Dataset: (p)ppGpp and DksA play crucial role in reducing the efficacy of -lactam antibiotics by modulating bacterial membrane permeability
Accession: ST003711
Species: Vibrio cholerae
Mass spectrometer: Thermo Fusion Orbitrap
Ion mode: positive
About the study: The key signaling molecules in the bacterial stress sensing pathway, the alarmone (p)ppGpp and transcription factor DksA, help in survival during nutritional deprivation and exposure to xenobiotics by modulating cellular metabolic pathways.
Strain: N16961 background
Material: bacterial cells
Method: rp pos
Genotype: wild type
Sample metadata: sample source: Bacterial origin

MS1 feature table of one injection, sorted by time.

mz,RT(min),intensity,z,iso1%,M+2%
275.237,10.28,3.1e4,-,-,-
353.305,10.28,2.9e4,-,-,-
316.194,10.28,2.8e4,-,-,-
285.185,10.28,2.3e4,-,-,-
428.382,10.28,2.1e4,-,-,-
209.190,10.28,1.7e4,-,-,-
121.016,10.28,1.5e4,-,-,-
90.055,10.28,1.4e4,-,-,-
309.183,10.28,1.3e4,-,-,-
401.167,10.31,4.2e4,-,-,-
177.164,10.31,3.7e4,-,-,-
408.309,10.31,3.2e4,-,-,-
523.601,10.31,2.9e4,-,-,-
325.177,10.31,2.6e4,-,-,-
444.405,10.31,2.2e4,-,-,-
483.377,10.31,1.7e4,-,-,-
207.138,10.31,1.7e4,-,-,-
225.221,10.31,1.5e4,-,-,-
485.288,10.31,1.5e4,-,-,-
337.333,10.34,3.4e4,-,-,-
485.854,10.34,3.3e4,-,-,-
463.841,10.34,2.4e4,-,-,-
291.253,10.34,2.4e4,-,-,-
308.280,10.34,1.9e4,-,-,-
539.262,10.34,1.6e4,-,-,-
291.231,10.34,1.4e4,-,-,-
109.076,10.34,1.3e4,-,-,-
153.034,10.34,1.1e4,-,-,-
295.225,10.37,4.5e4,-,-,-
401.287,10.37,4.3e4,-,-,-
445.314,10.37,4.1e4,-,-,-
273.221,10.37,3.0e4,-,-,-
335.279,10.37,2.6e4,-,-,-
305.245,10.37,2.4e4,-,-,-
288.199,10.37,1.9e4,-,-,-
256.235,10.37,1.8e4,-,-,-
284.267,10.37,1.4e4,-,-,-
129.091,10.37,1.2e4,-,-,-
440.358,10.40,4.6e4,-,-,-
616.463,10.40,4.4e4,-,-,-
